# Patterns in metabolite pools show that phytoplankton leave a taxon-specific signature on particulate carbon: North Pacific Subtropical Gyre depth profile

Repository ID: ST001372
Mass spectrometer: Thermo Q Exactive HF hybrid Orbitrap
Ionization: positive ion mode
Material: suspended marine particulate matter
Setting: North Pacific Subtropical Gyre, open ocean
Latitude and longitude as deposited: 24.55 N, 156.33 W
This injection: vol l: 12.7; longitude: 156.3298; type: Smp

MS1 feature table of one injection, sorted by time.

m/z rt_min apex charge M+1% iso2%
125.082 3.75 5.3e4 - - -
141.047 3.75 7.1e5 1 9 -
123.056 3.75 6.4e5 - - -
145.050 3.75 6.2e5 - - -
111.044 3.75 5.9e5 - - -
115.039 3.75 5.1e5 - - -
129.055 3.75 4.4e5 - - -
109.029 3.75 4.0e5 - - -
99.045 3.75 3.6e5 - - -
335.170 3.75 2.5e5 1 18 -
168.066 3.75 2.1e5 - - -
126.055 3.75 1.9e5 - - -
124.040 3.75 1.5e5 - - -
234.134 3.75 1.3e5 - - -
141.055 3.75 1.3e5 - - -
138.055 3.75 6.3e4 - - -
159.065 3.75 4.6e4 - - -
173.081 3.76 1.7e5 - - -
260.186 3.76 8.9e4 - - -
306.491 3.76 8.0e4 - - -
111.522 3.77 9.6e4 - - -
197.048 3.77 6.4e4 - - -
97.077 3.78 6.5e5 - - -
122.072 3.78 3.7e5 - - -
128.082 3.78 2.4e5 - - -
142.134 3.78 5.4e4 - - -
99.014 3.78 5.4e4 - - -
460.240 3.80 5.6e4 - - -
231.116 3.81 4.7e5 - - -
113.024 3.81 3.1e5 - - -
126.055 3.81 2.7e5 - - -
101.060 3.81 2.2e5 - - -
171.102 3.81 8.0e4 - - -
131.071 3.81 7.2e4 - - -
158.003 3.81 6.4e4 - - -
123.044 3.81 5.8e4 - - -
144.066 3.81 4.9e4 - - -
122.060 3.81 4.6e4 - - -
197.048 3.82 5.7e4 - - -
240.181 3.82 4.6e4 - - -
321.127 3.82 1.7e5 - - -
111.522 3.82 7.2e4 - - -
180.575 3.82 5.0e4 - - -
214.115 3.82 4.9e4 - - -
115.039 3.83 1.4e5 - - -
366.203 3.84 5.7e4 - - -
343.137 3.85 1.5e5 - - -
375.163 3.86 3.2e5 1 17 -
370.208 3.86 2.6e5 1 14 -
398.239 3.86 1.9e5 1 16 -
335.170 3.86 1.5e5 - - -
366.213 3.86 1.1e5 - - -
338.181 3.86 9.1e4 - - -
111.522 3.86 8.9e4 - - -
324.181 3.86 6.6e4 - - -
321.155 3.86 6.0e4 - - -
329.150 3.86 1.1e5 - - -
145.050 3.89 2.7e5 - - -
113.024 3.89 2.0e5 - - -
217.107 3.89 1.8e5 - - -
110.072 3.89 1.8e5 - - -
115.039 3.89 1.7e5 - - -
129.055 3.89 1.3e5 - - -
109.029 3.89 1.1e5 - - -
171.102 3.89 4.6e4 - - -
141.047 3.89 3.4e5 1 11 -
403.724 3.90 6.4e4 - - -
151.092 3.90 5.7e4 - - -
345.664 3.90 4.5e4 - - -
142.123 3.91 1.0e5 - - -
210.110 3.91 5.7e4 - - -
197.048 3.91 4.7e4 - - -
170.118 3.92 2.0e5 - - -
188.128 3.92 1.8e5 - - -
146.060 3.92 1.7e5 - - -
233.186 3.92 1.3e5 - - -
183.078 3.92 9.6e4 - - -
152.017 3.93 7.5e4 - - -
172.133 3.94 9.2e4 - - -
244.958 3.95 1.5e5 - - -
151.098 3.95 6.7e4 - - -
217.155 3.95 1.8e5 - - -
197.048 3.96 4.9e4 - - -
183.138 3.97 7.4e4 - - -
156.991 3.97 6.5e5 - - -
229.107 3.98 5.9e4 - - -
350.218 3.98 4.9e5 1 15 -
287.149 3.98 3.3e5 1 15 -
327.142 3.98 1.2e5 - - -
322.186 3.98 9.5e4 - - -
290.160 3.99 7.5e4 - - -
216.096 4.00 1.0e5 - - -
197.048 4.00 6.4e4 - - -
147.138 4.01 6.6e4 - - -
129.128 4.01 5.9e4 - - -
342.153 4.02 6.4e5 1 15 -
365.229 4.02 1.3e5 - - -
306.191 4.02 5.6e4 - - -
243.123 4.02 5.6e4 - - -
246.955 4.03 1.1e5 - - -
169.998 4.03 6.1e4 - - -
143.040 4.03 1.6e5 - - -
94.547 4.03 8.9e4 - - -
212.118 4.05 2.1e5 - - -
123.045 4.05 4.5e4 - - -
329.150 4.06 1.4e5 - - -
137.060 4.06 8.1e4 - - -
128.020 4.06 5.1e4 - - -
228.008 4.06 4.7e4 - - -
152.039 4.06 4.6e4 - - -
156.991 4.07 7.0e5 - - -
181.988 4.07 2.2e5 - - -
111.044 4.07 7.5e5 - - -
109.029 4.07 2.9e5 - - -
129.055 4.07 2.3e5 - - -
99.045 4.07 1.9e5 - - -
113.024 4.07 1.9e5 - - -
115.039 4.07 1.8e5 - - -
226.012 4.07 9.6e4 - - -
207.159 4.07 5.3e4 - - -
209.043 4.07 4.6e4 - - -
145.050 4.08 1.7e5 - - -
311.682 4.08 7.9e4 - - -
304.166 4.08 7.9e4 - - -
189.149 4.08 7.2e4 - - -
132.102 4.08 4.5e4 - - -
350.218 4.08 2.9e5 1 17 -
287.149 4.08 2.1e5 - - -
754.318 4.08 6.4e4 - - -
322.186 4.10 5.7e4 - - -
375.214 4.10 3.0e5 2 39 -
327.142 4.10 6.6e4 - - -
197.048 4.10 4.9e4 - - -
156.991 4.12 6.7e5 - - -
328.721 4.12 6.5e4 - - -
112.520 4.12 5.8e4 - - -
197.048 4.12 5.7e4 - - -
231.970 4.12 5.6e4 - - -
141.047 4.12 3.2e5 - - -
115.039 4.12 2.5e5 - - -
145.050 4.12 2.5e5 - - -
99.045 4.12 2.2e5 - - -
129.055 4.12 2.0e5 - - -
109.029 4.12 1.7e5 - - -
126.055 4.12 1.2e5 - - -
476.307 4.14 6.9e4 - - -
343.137 4.15 2.6e5 1 15 -
338.181 4.15 8.4e4 - - -
321.155 4.15 5.7e4 - - -
366.213 4.15 1.0e5 - - -
349.171 4.15 7.1e4 - - -
520.278 4.15 6.3e4 - - -
423.224 4.15 5.1e4 - - -
123.045 4.15 4.9e4 - - -
279.171 4.16 3.3e5 1 16 -
416.721 4.16 8.5e4 - - -
257.136 4.18 7.0e4 - - -
216.095 4.19 9.6e4 - - -
320.724 4.20 1.6e5 2 34 -
345.153 4.20 4.6e4 - - -
191.978 4.20 1.1e5 - - -
189.980 4.21 2.2e5 - - -
507.208 4.21 5.6e4 - - -
103.956 4.21 4.6e4 - - -
445.699 4.22 1.3e5 2 52 -
452.227 4.22 6.9e4 - - -
272.186 4.22 5.0e4 - - -
489.215 4.23 4.8e4 - - -
405.135 4.24 1.7e5 - - -
384.162 4.24 1.5e5 - - -
260.067 4.24 7.6e4 - - -
156.991 4.24 5.9e5 - - -
252.080 4.24 2.0e5 - - -
382.150 4.24 1.6e5 - - -
377.146 4.24 9.7e4 - - -
280.195 4.24 4.7e4 - - -
465.231 4.25 7.4e5 1 20 -
443.249 4.25 6.3e5 1 21 -
488.307 4.25 6.0e5 1 22 -
241.102 4.25 5.9e4 - - -
468.245 4.27 1.2e5 1 21 -
153.055 4.27 9.0e4 - - -
388.210 4.27 6.1e4 - - -
191.164 4.28 6.0e4 - - -
197.048 4.28 4.9e4 - - -
147.984 4.29 5.2e4 - - -
111.044 4.30 2.2e5 - - -
109.029 4.30 2.0e5 - - -
504.266 4.30 8.5e4 - - -
123.046 4.32 5.2e4 - - -
371.132 4.35 1.6e5 1 18 -
370.208 4.35 1.5e5 - - -
375.163 4.35 5.7e4 - - -
474.256 4.35 4.9e4 - - -
349.150 4.35 4.6e4 - - -
366.176 4.35 6.3e4 - - -
99.045 4.36 6.1e5 - - -
113.060 4.36 3.8e5 - - -
405.176 4.36 2.1e5 1 16 -
110.061 4.36 1.8e5 - - -
